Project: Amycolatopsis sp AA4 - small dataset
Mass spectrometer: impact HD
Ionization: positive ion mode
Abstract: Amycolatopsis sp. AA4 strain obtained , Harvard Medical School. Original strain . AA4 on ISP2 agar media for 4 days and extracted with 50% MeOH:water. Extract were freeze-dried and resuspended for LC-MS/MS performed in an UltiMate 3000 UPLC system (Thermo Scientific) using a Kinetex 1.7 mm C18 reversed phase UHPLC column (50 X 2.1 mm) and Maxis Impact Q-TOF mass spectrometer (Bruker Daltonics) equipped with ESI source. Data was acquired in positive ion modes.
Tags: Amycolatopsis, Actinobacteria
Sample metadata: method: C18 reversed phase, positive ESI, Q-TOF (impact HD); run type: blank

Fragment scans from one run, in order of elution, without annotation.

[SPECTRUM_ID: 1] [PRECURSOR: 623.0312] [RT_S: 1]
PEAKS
(623.0315,9999)
(540.0033,8774)
(477.9855,3178)
(558.0146,2715)
(393.9631,1641)
(475.9906,1455)
(455.9846,1314)
(413.9704,1097)
(415.9663,1011)
(541.0026,835)
(331.9438,694)
(351.9513,672)
(289.9318,548)
(457.9745,532)

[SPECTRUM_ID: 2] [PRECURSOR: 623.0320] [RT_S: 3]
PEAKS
(623.0310,9999)
(540.0035,8261)
(558.0147,2989)
(477.9852,2828)
(393.9634,1946)
(455.9807,1604)
(475.9884,1563)
(413.9705,1182)
(541.0050,1086)
(415.9673,949)
(331.9427,938)
(289.9308,731)
(351.9487,697)
(333.9391,540)
(353.9479,425)
(457.9793,397)

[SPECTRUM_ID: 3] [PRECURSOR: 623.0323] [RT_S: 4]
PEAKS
(540.0034,9999)
(623.0319,9858)
(477.9845,3255)
(558.0148,2977)
(393.9640,1980)
(455.9827,1673)
(475.9900,1491)
(541.0063,1115)
(415.9648,1076)
(413.9732,927)
(331.9438,869)
(289.9300,618)
(351.9525,509)
(457.9794,440)

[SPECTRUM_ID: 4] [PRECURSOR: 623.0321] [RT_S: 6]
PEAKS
(623.0320,9999)
(540.0048,9594)
(477.9857,3665)
(558.0140,3370)
(393.9640,2280)
(475.9905,1770)
(455.9830,1574)
(415.9659,1173)
(541.0040,1071)
(413.9697,1051)
(331.9441,940)
(351.9491,710)
(457.9812,702)
(395.9593,605)
(478.9858,536)
(289.9310,461)

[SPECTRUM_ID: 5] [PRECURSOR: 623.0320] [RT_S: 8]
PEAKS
(623.0320,9999)
(540.0043,8273)
(558.0156,3243)
(477.9860,3049)
(475.9901,1989)
(393.9627,1758)
(455.9824,1583)
(415.9658,1215)
(541.0058,1096)
(413.9699,1010)
(351.9522,831)
(331.9427,830)
(457.9793,641)
(289.9301,554)
(291.9267,520)
(269.9238,421)
(353.9473,387)

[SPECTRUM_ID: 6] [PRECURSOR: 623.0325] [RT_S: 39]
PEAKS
(623.0312,9999)
(540.0048,8998)
(477.9851,3744)
(558.0146,2959)
(393.9636,1824)
(455.9834,1824)
(475.9899,1626)
(415.9665,1466)
(413.9693,1241)
(331.9438,935)
(541.0095,843)
(351.9514,785)
(457.9775,551)
(353.9475,472)
(478.9795,470)
(559.0225,399)

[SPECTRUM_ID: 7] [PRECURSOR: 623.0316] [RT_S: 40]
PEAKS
(623.0316,9999)
(540.0036,8851)
(477.9858,3441)
(558.0145,2885)
(393.9634,1687)
(455.9809,1584)
(475.9906,1416)
(413.9701,1235)
(415.9671,1227)
(541.0067,939)
(331.9450,852)
(351.9515,628)
(478.9771,439)
(269.9229,417)
(290.9190,385)
(289.9297,377)

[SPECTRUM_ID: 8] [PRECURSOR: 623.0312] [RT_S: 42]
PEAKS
(623.0308,9999)
(540.0038,8681)
(477.9851,3064)
(558.0139,2911)
(393.9614,1610)
(475.9866,1577)
(415.9644,1233)
(455.9827,1204)
(413.9705,1188)
(331.9435,1106)
(541.0048,863)
(351.9533,666)
(289.9288,563)
(457.9782,495)
(291.9264,383)

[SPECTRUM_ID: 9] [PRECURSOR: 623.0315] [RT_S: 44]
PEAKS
(623.0317,9999)
(540.0040,8648)
(477.9847,3436)
(558.0157,2971)
(475.9900,1853)
(455.9826,1633)
(393.9632,1556)
(413.9709,1354)
(415.9673,1063)
(331.9430,908)
(541.0061,867)
(351.9508,772)
(457.9784,543)
(289.9302,486)
(373.9568,464)
(269.9232,397)
(353.9500,391)

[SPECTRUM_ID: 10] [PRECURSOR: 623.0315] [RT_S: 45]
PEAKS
(623.0316,9999)
(540.0035,9535)
(477.9856,3063)
(558.0143,2744)
(393.9626,1874)
(475.9881,1800)
(413.9713,1568)
(455.9825,1537)
(415.9661,1201)
(541.0070,920)
(331.9429,837)
(351.9496,541)
(289.9302,486)
(395.9583,437)
(269.9223,403)
(457.9827,399)
(309.9391,395)

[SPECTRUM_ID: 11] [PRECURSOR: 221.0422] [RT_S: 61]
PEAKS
(186.0699,9999)
(108.0409,7245)
(185.0625,5932)
(221.0415,3257)
(107.0332,2148)
(187.0748,1108)
(159.0591,963)
(170.0475,622)
(169.0412,600)
(168.0343,431)
(148.0916,354)
(214.9422,341)
(130.9788,336)
(112.9650,309)

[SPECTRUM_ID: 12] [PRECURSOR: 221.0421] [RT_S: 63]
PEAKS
(186.0698,9999)
(185.0620,5942)
(108.0402,5932)
(221.0414,2151)
(107.0335,2066)
(187.0730,895)
(169.0425,597)
(159.0547,560)
(170.0497,436)
(160.0625,414)
(80.0179,217)
(95.0603,208)

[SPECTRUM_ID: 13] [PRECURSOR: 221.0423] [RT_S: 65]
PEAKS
(186.0703,9999)
(185.0624,9770)
(108.0412,6884)
(221.0414,2566)
(107.0337,2505)
(170.0509,1804)
(159.0557,939)
(84.9289,865)
(187.0759,835)
(169.0409,820)
(170.9396,552)
(120.0561,507)
(160.0671,500)
(188.0737,500)

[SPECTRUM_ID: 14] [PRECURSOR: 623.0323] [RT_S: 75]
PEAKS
(623.0310,9999)
(540.0035,8747)
(477.9857,3491)
(558.0152,2816)
(475.9896,1841)
(393.9635,1664)
(455.9839,1507)
(413.9704,1277)
(541.0071,1259)
(331.9428,1190)
(415.9668,957)
(457.9732,628)
(351.9513,574)
(289.9314,465)
(373.9561,388)

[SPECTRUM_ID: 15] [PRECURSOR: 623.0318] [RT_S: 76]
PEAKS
(623.0316,9999)
(540.0034,9229)
(477.9849,3642)
(558.0153,3100)
(475.9896,2376)
(393.9644,1851)
(455.9804,1817)
(413.9710,1376)
(415.9655,1241)
(541.0071,1195)
(331.9441,974)
(351.9515,744)
(289.9300,702)
(329.9491,537)
(373.9584,514)
(290.9127,461)
(291.9271,446)
(457.9790,442)

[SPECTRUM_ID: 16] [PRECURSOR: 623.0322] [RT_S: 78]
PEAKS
(623.0319,9999)
(540.0049,8098)
(477.9840,3096)
(558.0144,2240)
(393.9628,1540)
(475.9877,1274)
(455.9831,1245)
(413.9696,1149)
(415.9670,1079)
(541.0070,902)
(331.9433,808)
(289.9311,527)
(457.9774,517)
(351.9500,491)
(478.9811,461)
(290.9141,433)
(291.9281,389)

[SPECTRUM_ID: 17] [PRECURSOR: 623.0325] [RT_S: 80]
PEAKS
(623.0309,9999)
(540.0042,7669)
(477.9839,2878)
(558.0134,2504)
(393.9632,1697)
(475.9887,1374)
(455.9828,1322)
(413.9680,1050)
(541.0074,999)
(415.9661,993)
(331.9424,688)
(351.9511,603)
(457.9818,418)
(289.9299,384)
(373.9565,384)

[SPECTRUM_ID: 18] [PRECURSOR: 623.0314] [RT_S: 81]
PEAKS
(623.0319,9999)
(540.0040,8673)
(477.9859,3102)
(558.0137,3019)
(393.9636,1613)
(475.9875,1559)
(455.9828,1428)
(413.9693,1244)
(415.9657,1197)
(331.9439,1098)
(541.0070,891)
(351.9518,577)
(457.9781,510)
(269.9231,492)
(289.9323,459)
(353.9446,405)
(391.9674,396)
(559.0211,372)

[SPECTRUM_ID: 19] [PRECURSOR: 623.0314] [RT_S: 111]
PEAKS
(623.0321,9999)
(540.0037,7792)
(477.9848,3040)
(558.0156,2360)
(475.9882,1798)
(393.9632,1751)
(455.9812,1627)
(413.9702,1146)
(415.9671,1027)
(331.9446,996)
(541.0089,593)
(289.9293,574)
(457.9810,451)
(353.9450,436)
(351.9510,425)
(395.9599,397)
(478.9857,375)

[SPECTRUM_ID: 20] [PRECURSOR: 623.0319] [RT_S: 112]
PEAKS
(623.0312,9999)
(540.0034,9043)
(477.9850,3155)
(558.0143,2824)
(393.9622,1605)
(475.9897,1430)
(413.9697,1262)
(455.9839,1207)
(415.9663,1190)
(331.9446,1052)
(541.0089,985)
(351.9514,790)
(269.9252,484)
(289.9277,408)
(329.9460,384)
(395.9605,384)
(457.9786,381)

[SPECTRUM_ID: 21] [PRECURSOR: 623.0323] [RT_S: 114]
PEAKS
(623.0316,9999)
(540.0038,8923)
(477.9853,3424)
(558.0148,3319)
(475.9885,1975)
(393.9642,1702)
(455.9818,1499)
(413.9717,1160)
(415.9649,1036)
(541.0063,878)
(331.9432,868)
(289.9326,787)
(351.9500,777)
(457.9802,723)
(353.9464,597)
(291.9261,442)

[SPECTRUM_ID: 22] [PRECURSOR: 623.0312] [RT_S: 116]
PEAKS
(623.0321,9999)
(540.0032,9532)
(477.9840,3718)
(558.0152,3186)
(475.9893,2126)
(393.9627,1741)
(455.9811,1528)
(415.9633,1219)
(413.9703,1103)
(541.0078,995)
(331.9423,961)
(457.9768,925)
(289.9351,659)
(353.9456,590)
(329.9478,574)
(351.9485,531)
(373.9571,474)
(602.0240,430)

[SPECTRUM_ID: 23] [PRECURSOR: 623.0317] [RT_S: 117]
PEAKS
(623.0313,9999)
(540.0030,8894)
(477.9819,3144)
(558.0156,2994)
(475.9886,2178)
(393.9626,1663)
(455.9807,1578)
(541.0060,1184)
(413.9709,1155)
(415.9632,882)
(331.9412,840)
(351.9519,818)
(289.9323,590)
(478.9883,523)
(457.9778,503)
(329.9461,419)
(269.9231,386)

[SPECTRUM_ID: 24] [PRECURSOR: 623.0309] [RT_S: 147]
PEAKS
(623.0313,9999)
(540.0034,9955)
(477.9851,3339)
(558.0154,2635)
(393.9623,2075)
(475.9882,1933)
(455.9825,1922)
(413.9697,1228)
(541.0082,1157)
(415.9652,1059)
(331.9429,972)
(351.9509,929)
(289.9312,541)
(291.9253,490)
(457.9790,483)
(353.9510,442)
(287.9329,426)
(559.0140,419)

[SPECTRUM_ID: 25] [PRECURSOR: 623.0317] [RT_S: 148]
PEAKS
(623.0314,9999)
(540.0031,8206)
(558.0134,3021)
(477.9855,2979)
(393.9622,2014)
(475.9895,1870)
(455.9819,1758)
(413.9682,1119)
(415.9666,940)
(541.0083,834)
(289.9319,691)
(331.9452,614)
(351.9516,506)
(125.9654,435)
(353.9481,418)
(269.9239,393)

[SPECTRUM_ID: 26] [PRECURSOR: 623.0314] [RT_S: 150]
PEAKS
(623.0311,9999)
(540.0038,8141)
(477.9863,3045)
(558.0152,2673)
(393.9634,1663)
(455.9832,1651)
(475.9895,1523)
(415.9650,1042)
(541.0085,1023)
(413.9699,978)
(331.9433,724)
(351.9510,653)
(395.9601,424)
(289.9320,397)
(457.9763,366)

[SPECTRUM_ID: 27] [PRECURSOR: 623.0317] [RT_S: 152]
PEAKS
(623.0324,9999)
(540.0038,8533)
(477.9853,3017)
(558.0147,2739)
(393.9642,1589)
(455.9813,1496)
(475.9881,1388)
(541.0089,960)
(415.9668,944)
(331.9435,893)
(413.9694,865)
(351.9532,524)
(289.9303,454)
(478.9832,442)

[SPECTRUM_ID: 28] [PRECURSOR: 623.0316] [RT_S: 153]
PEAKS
(623.0314,9999)
(540.0042,9656)
(477.9848,3219)
(558.0159,3033)
(475.9891,2076)
(455.9806,1781)
(393.9630,1502)
(415.9658,1488)
(413.9724,1067)
(541.0068,1056)
(351.9507,841)
(331.9438,758)
(289.9297,474)
(269.9226,437)
(457.9781,436)
(373.9577,398)

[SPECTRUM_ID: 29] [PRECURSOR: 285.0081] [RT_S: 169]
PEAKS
(108.0174,9999)
(155.9890,8759)
(92.0204,7211)
(129.9915,1044)
(110.0330,640)
(93.0236,534)
(65.0059,486)
(109.0209,436)
(157.9837,394)
(156.9927,361)
(80.0192,268)
(120.0294,266)
(131.9877,239)

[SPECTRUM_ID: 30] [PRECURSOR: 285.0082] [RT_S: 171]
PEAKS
(108.0174,9999)
(92.0206,6220)
(155.9902,4233)
(129.9926,1366)
(109.0202,823)
(80.0204,557)
(110.0419,483)
(177.1108,352)
(175.0975,313)

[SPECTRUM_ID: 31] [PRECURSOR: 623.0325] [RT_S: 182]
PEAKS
(623.0319,9999)
(540.0035,8685)
(477.9854,3627)
(558.0139,3234)
(393.9630,2038)
(475.9890,1863)
(455.9806,1810)
(413.9722,1128)
(415.9662,1049)
(331.9424,955)
(351.9493,916)
(541.0089,827)
(457.9781,640)
(289.9322,627)
(290.9150,589)
(373.9518,477)
(353.9493,444)
(395.9596,431)

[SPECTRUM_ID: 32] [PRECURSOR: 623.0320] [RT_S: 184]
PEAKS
(623.0317,9999)
(540.0031,9043)
(477.9846,3382)
(558.0127,3194)
(475.9882,1636)
(393.9650,1609)
(455.9840,1528)
(415.9662,1176)
(541.0045,1063)
(331.9434,839)
(413.9709,810)
(351.9506,770)
(289.9317,615)
(290.9150,418)

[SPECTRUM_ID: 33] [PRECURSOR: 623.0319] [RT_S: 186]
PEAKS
(623.0308,9999)
(540.0025,8547)
(477.9844,3916)
(558.0162,2809)
(393.9628,2334)
(475.9900,2164)
(455.9821,1939)
(413.9706,1408)
(415.9661,1267)
(331.9440,1183)
(541.0049,1086)
(351.9513,882)
(289.9332,593)
(457.9755,558)
(478.9877,481)
(373.9564,468)
(290.9135,467)
(353.9453,440)

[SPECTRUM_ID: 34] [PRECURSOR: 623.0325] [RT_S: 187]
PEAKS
(623.0318,9999)
(540.0026,9436)
(477.9850,3719)
(558.0135,2625)
(393.9632,2170)
(475.9890,2074)
(455.9824,1966)
(413.9702,1508)
(415.9679,1431)
(331.9435,1029)
(541.0047,977)
(351.9518,736)
(457.9796,724)
(289.9314,693)
(353.9465,573)
(269.9221,450)
(373.9576,421)
(559.0168,420)

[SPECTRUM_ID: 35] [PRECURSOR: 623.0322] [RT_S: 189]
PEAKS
(623.0319,9999)
(540.0038,9842)
(477.9857,3777)
(558.0145,2803)
(475.9901,2028)
(393.9632,2014)
(455.9828,1920)
(415.9672,1143)
(331.9429,972)
(413.9713,970)
(541.0059,946)
(351.9513,674)
(289.9288,619)
(457.9799,591)
(333.9386,508)

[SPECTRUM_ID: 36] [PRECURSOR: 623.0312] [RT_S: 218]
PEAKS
(623.0327,9999)
(540.0038,8605)
(477.9848,3312)
(558.0169,3220)
(393.9625,2351)
(455.9811,1983)
(475.9919,1835)
(415.9624,1469)
(413.9710,1340)
(541.0071,973)
(331.9451,956)
(289.9308,661)
(395.9615,540)
(351.9504,527)
(291.9259,477)
(309.9391,440)
(311.9385,432)
(457.9825,429)

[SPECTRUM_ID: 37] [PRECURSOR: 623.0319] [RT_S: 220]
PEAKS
(623.0314,9999)
(540.0040,9102)
(558.0148,3038)
(477.9858,2986)
(393.9630,2105)
(475.9905,2018)
(455.9808,1574)
(413.9722,1307)
(415.9673,1241)
(331.9443,1240)
(541.0075,1016)
(351.9498,845)
(457.9782,819)
(289.9305,616)
(291.9264,536)
(353.9448,499)
(373.9536,485)
(125.9655,449)

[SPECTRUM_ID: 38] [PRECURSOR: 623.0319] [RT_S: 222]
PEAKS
(623.0316,9999)
(540.0036,9909)
(477.9848,4284)
(558.0149,3163)
(475.9883,2610)
(393.9641,2516)
(455.9831,1917)
(413.9717,1578)
(351.9511,1199)
(541.0060,1154)
(415.9677,1090)
(331.9446,956)
(373.9569,840)
(457.9789,817)
(289.9292,761)
(287.9358,554)
(269.9225,523)
(478.9827,520)

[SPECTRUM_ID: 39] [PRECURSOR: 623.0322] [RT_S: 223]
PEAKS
(623.0309,9999)
(540.0042,8402)
(477.9845,3902)
(558.0151,2901)
(475.9888,1897)
(393.9630,1811)
(455.9836,1621)
(415.9659,1386)
(413.9696,1305)
(331.9424,1147)
(541.0085,1110)
(351.9506,688)
(289.9329,636)
(290.9164,520)
(353.9478,506)
(457.9822,464)
(478.9835,456)
(395.9560,441)

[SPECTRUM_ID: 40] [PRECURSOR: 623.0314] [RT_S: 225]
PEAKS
(623.0313,9999)
(540.0037,9277)
(477.9830,3387)
(558.0152,2688)
(455.9833,2182)
(475.9894,1976)
(393.9628,1723)
(415.9678,1168)
(413.9718,1112)
(331.9436,1062)
(351.9503,844)
(541.0048,806)
(289.9320,688)
(457.9764,541)
(291.9260,446)

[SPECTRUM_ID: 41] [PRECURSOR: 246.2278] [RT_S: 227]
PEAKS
(246.2278,9999)
(228.2160,2137)
(88.0455,1709)
(106.0585,1059)
(102.0638,693)
(202.1978,417)
(229.2186,355)
(184.1871,274)
(84.0512,194)
(70.0354,152)
(95.0556,152)

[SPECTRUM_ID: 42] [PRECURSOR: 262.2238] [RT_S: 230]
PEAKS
(214.1992,9999)
(262.2240,3178)
(88.0463,3032)
(118.0600,1330)
(215.2011,822)
(244.2128,632)
(98.9574,291)
(122.0605,285)
(89.0496,271)
(84.0523,260)
(200.1776,221)

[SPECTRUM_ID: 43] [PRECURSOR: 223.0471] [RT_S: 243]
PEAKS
(208.9939,9999)
(207.0141,9359)
(190.9820,8422)
(209.9942,1504)
(191.9823,1272)
(208.0150,1178)
(210.9910,1103)
(73.0144,908)
(189.0022,773)
(196.9570,738)
(192.9800,626)
(151.0020,525)
(162.9476,493)
(169.0126,486)
(194.9790,445)
(214.9668,401)
(193.9729,373)
(132.9879,341)

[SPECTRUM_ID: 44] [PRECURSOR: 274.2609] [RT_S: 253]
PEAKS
(274.2606,9999)
(256.2494,1662)
(106.0593,833)
(88.0459,724)
(102.0632,383)
(70.0329,271)
(230.2316,269)
(257.2525,257)
(212.2187,117)
(71.0521,64)
(85.0714,54)

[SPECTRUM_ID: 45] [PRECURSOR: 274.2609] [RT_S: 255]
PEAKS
(274.2606,9999)
(256.2497,1802)
(106.0582,1126)
(88.0463,1008)
(102.0636,534)
(70.0335,391)
(230.2313,305)
(212.2203,274)
(257.2532,108)
(89.0487,81)
(71.0360,74)
(107.0612,72)
(231.2318,67)

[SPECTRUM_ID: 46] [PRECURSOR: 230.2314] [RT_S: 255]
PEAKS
(230.2313,9999)
(212.2194,2527)
(84.9300,546)
(124.0607,385)
(213.2205,330)

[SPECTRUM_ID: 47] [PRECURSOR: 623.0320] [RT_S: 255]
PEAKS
(623.0320,9999)
(540.0037,9710)
(477.9854,4139)
(558.0142,3297)
(475.9894,2012)
(393.9635,1811)
(455.9828,1491)
(415.9667,1203)
(331.9453,1094)
(413.9713,1011)
(541.0132,814)
(289.9299,657)
(351.9509,631)
(457.9782,473)
(373.9583,432)

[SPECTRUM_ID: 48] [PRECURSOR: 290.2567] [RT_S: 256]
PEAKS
(242.2323,9999)
(290.2563,4243)
(88.0461,1697)
(243.2354,1439)
(118.0595,833)
(272.2438,483)
(122.0552,405)
(74.0280,223)

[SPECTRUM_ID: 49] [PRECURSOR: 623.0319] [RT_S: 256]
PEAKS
(623.0323,9999)
(540.0034,8705)
(477.9860,3442)
(558.0157,2691)
(393.9638,2096)
(475.9897,1819)
(455.9822,1606)
(415.9662,1289)
(413.9717,1022)
(541.0060,838)
(457.9764,780)
(351.9525,739)
(331.9444,676)
(353.9505,614)
(478.9900,496)
(394.9669,456)
(125.9670,411)

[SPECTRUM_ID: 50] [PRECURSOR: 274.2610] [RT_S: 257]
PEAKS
(274.2610,9999)
(256.2496,1771)
(88.0457,873)
(106.0596,615)
(235.1529,472)
(212.2151,460)
(70.0337,384)
(257.2542,384)
(179.0853,320)
(148.9887,295)
(254.2287,278)

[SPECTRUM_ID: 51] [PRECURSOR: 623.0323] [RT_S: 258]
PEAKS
(623.0315,9999)
(540.0045,8481)
(477.9835,3132)
(558.0154,2992)
(393.9639,2249)
(475.9903,2024)
(455.9845,1718)
(331.9434,1048)
(415.9668,1043)
(541.0074,1005)
(413.9713,921)
(457.9823,738)
(351.9513,576)

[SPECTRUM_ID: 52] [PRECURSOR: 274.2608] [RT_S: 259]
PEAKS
(254.2332,9999)
(274.2600,4072)
(100.0480,2768)
(255.2367,2001)
(272.2456,1268)
(256.2505,812)
(88.0477,768)
(104.0436,727)
(86.0290,657)
(212.2211,568)
(106.0575,497)
(102.0648,457)
(95.0579,341)

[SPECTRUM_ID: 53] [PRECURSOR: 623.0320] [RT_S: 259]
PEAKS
(623.0319,9999)
(540.0042,8678)
(477.9843,3558)
(558.0140,2724)
(475.9895,2129)
(393.9649,1936)
(455.9807,1825)
(413.9698,1397)
(415.9659,1116)
(331.9456,966)
(541.0037,925)
(289.9297,778)
(351.9512,614)
(353.9451,566)
(457.9812,529)
(269.9231,507)
(329.9450,502)
(478.9839,496)

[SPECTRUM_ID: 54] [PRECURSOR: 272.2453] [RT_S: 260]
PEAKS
(254.2331,9999)
(100.0490,2461)
(272.2467,1388)
(255.2387,1186)
(86.0296,660)
(256.2487,573)
(118.0598,542)
(106.0590,536)
(88.0430,382)
(101.0571,377)
(104.0441,377)

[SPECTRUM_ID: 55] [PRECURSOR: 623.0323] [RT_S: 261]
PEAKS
(623.0314,9999)
(540.0045,7684)
(477.9839,3582)
(558.0132,2525)
(455.9827,1839)
(393.9626,1799)
(475.9900,1796)
(415.9658,1285)
(413.9716,1167)
(541.0067,769)
(331.9445,718)
(351.9501,610)
(457.9793,468)
(289.9319,465)
(290.9164,435)
(353.9446,387)
(333.9401,375)

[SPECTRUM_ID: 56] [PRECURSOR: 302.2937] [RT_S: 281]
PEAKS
(302.2951,9999)
(284.2863,1045)
(88.0459,581)
(106.0585,553)
(285.2823,454)
(155.0620,213)

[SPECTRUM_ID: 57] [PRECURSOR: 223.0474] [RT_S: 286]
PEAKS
(207.0138,9999)
(190.9828,7397)
(208.9932,5888)
(191.9785,1258)
(119.0623,1031)
(169.0201,971)
(132.9885,959)
(130.9754,911)
(208.0239,863)
(210.9900,803)

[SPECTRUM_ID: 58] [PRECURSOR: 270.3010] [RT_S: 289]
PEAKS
(270.3021,9999)
(186.2037,2293)
(184.1880,634)
(187.2027,495)
(136.0354,351)
(192.1178,254)

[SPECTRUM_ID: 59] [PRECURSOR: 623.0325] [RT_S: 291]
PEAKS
(623.0321,9999)
(540.0037,8526)
(477.9864,4000)
(558.0148,2822)
(475.9900,2205)
(393.9639,1974)
(455.9822,1738)
(413.9692,1416)
(415.9660,1057)
(351.9483,856)
(331.9436,725)
(541.0035,700)
(289.9332,614)
(291.9283,597)
(333.9405,537)
(457.9797,534)
(373.9577,509)
(395.9567,474)

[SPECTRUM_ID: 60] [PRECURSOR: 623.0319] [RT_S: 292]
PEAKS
(623.0320,9999)
(540.0038,9677)
(477.9854,4279)
(558.0154,3576)
(393.9632,1968)
(475.9889,1918)
(415.9661,1466)
(455.9818,1395)
(331.9428,1299)
(413.9699,1232)
(541.0068,1075)
(351.9492,972)
(457.9797,676)
(353.9507,613)
(289.9313,581)
(269.9254,518)
(559.0182,507)

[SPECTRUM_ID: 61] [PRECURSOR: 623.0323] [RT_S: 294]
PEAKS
(623.0325,9999)
(540.0036,8411)
(477.9855,3344)
(558.0132,2761)
(455.9828,1803)
(393.9638,1569)
(475.9887,1257)
(413.9726,986)
(415.9658,982)
(351.9510,968)
(541.0039,813)
(331.9438,810)
(289.9311,624)
(290.9146,560)
(457.9756,521)
(395.9625,478)
(125.9676,461)
(329.9463,426)

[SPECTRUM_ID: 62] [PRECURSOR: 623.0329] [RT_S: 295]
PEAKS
(623.0319,9999)
(540.0046,7737)
(477.9866,3518)
(558.0157,2881)
(455.9818,1850)
(393.9651,1849)
(475.9914,1837)
(413.9697,1373)
(415.9669,1253)
(541.0064,929)
(331.9443,813)
(351.9526,763)
(289.9302,599)
(353.9477,499)
(274.9193,476)
(290.9152,467)
(478.9852,387)
(333.9377,384)

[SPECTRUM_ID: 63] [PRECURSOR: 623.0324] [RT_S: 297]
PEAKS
(623.0319,9999)
(540.0040,8538)
(477.9852,3716)
(558.0135,2334)
(393.9655,1772)
(455.9825,1510)
(475.9910,1377)
(413.9724,1115)
(415.9659,1108)
(331.9429,1044)
(541.0070,821)
(351.9494,639)
(269.9221,604)
(457.9765,551)
(478.9920,519)
(395.9597,401)

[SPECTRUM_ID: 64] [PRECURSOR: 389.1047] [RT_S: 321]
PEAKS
(225.0253,9999)
(299.0503,4592)
(207.0163,3977)
(223.0461,3574)
(226.0290,2069)
(149.0233,2037)
(227.0094,1439)
(281.0369,1310)
(300.0479,1213)
(184.9608,922)
(169.0171,914)
(301.0385,817)
(208.0146,768)
(224.0478,703)
(190.9834,606)
(155.0503,598)
(80.9188,582)
(167.0312,566)

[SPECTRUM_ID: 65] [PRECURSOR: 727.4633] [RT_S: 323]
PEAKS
(727.4619,9999)
(343.1690,482)

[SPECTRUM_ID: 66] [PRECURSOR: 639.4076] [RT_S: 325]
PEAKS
(639.4075,9999)
(637.1085,586)
(317.1899,403)

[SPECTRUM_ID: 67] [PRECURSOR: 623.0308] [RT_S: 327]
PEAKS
(623.0314,9999)
(540.0047,9907)
(477.9850,3542)
(558.0155,3060)
(393.9622,2472)
(475.9924,2281)
(455.9825,1894)
(415.9653,1409)
(331.9435,1077)
(541.0089,1073)
(413.9671,924)
(289.9312,722)
(351.9492,697)
(457.9769,628)
(353.9449,445)
(267.9287,420)
(478.9828,417)
(349.9546,416)

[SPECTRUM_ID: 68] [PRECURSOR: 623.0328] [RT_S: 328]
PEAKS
(623.0306,9999)
(540.0038,9466)
(477.9850,3563)
(558.0159,2924)
(475.9900,2031)
(393.9631,1782)
(455.9827,1580)
(413.9706,1258)
(415.9657,1058)
(331.9424,1027)
(541.0031,897)
(457.9788,758)
(351.9518,688)
(290.9150,462)
(353.9472,436)
(289.9317,430)
(478.9893,427)
(395.9617,408)

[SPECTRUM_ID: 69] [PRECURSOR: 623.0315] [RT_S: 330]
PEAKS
(540.0040,9999)
(623.0317,9103)
(477.9854,4220)
(558.0147,3312)
(393.9620,2470)
(475.9901,1907)
(455.9818,1713)
(413.9702,1519)
(415.9680,1270)
(331.9431,1111)
(351.9488,874)
(541.0056,736)
(289.9291,602)
(457.9798,545)
(333.9420,515)
(329.9445,457)
(311.9357,444)
(478.9861,442)

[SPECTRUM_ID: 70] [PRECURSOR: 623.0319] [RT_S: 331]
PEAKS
(623.0320,9999)
(540.0043,9631)
(477.9860,3692)
(558.0153,3420)
(475.9893,2362)
(393.9639,2241)
(455.9828,1880)
(413.9711,1555)
(415.9657,1489)
(331.9415,1089)
(351.9492,878)
(541.0078,734)
(289.9309,700)
(457.9787,678)
(395.9586,559)
(559.0231,503)
(125.9681,463)
(373.9598,463)

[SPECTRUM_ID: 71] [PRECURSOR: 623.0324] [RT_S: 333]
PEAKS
(540.0040,9999)
(623.0312,9656)
(477.9850,3222)
(558.0161,3151)
(393.9627,2357)
(455.9836,2123)
(475.9906,2075)
(541.0056,1265)
(413.9690,1183)
(415.9653,1121)
(351.9525,919)
(331.9447,859)
(457.9791,823)
(289.9320,780)
(373.9560,456)
(352.9326,419)
(290.9179,415)

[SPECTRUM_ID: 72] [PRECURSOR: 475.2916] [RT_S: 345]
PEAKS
(307.0967,9999)
(251.0329,7904)
(363.1632,6655)
(364.1661,2240)
(252.0397,938)
(419.2297,925)
(308.1034,855)
(184.9615,727)
(473.3461,581)
(385.1995,472)
(357.2257,453)

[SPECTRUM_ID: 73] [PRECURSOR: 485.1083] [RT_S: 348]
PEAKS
(485.1074,9999)
(301.0494,185)
(226.0253,144)
(225.0247,142)
(223.0547,129)
(228.2150,123)
(365.0910,120)

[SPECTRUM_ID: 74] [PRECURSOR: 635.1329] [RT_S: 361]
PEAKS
(635.1299,9999)
(633.4559,2059)
(176.0436,560)
(293.1625,438)
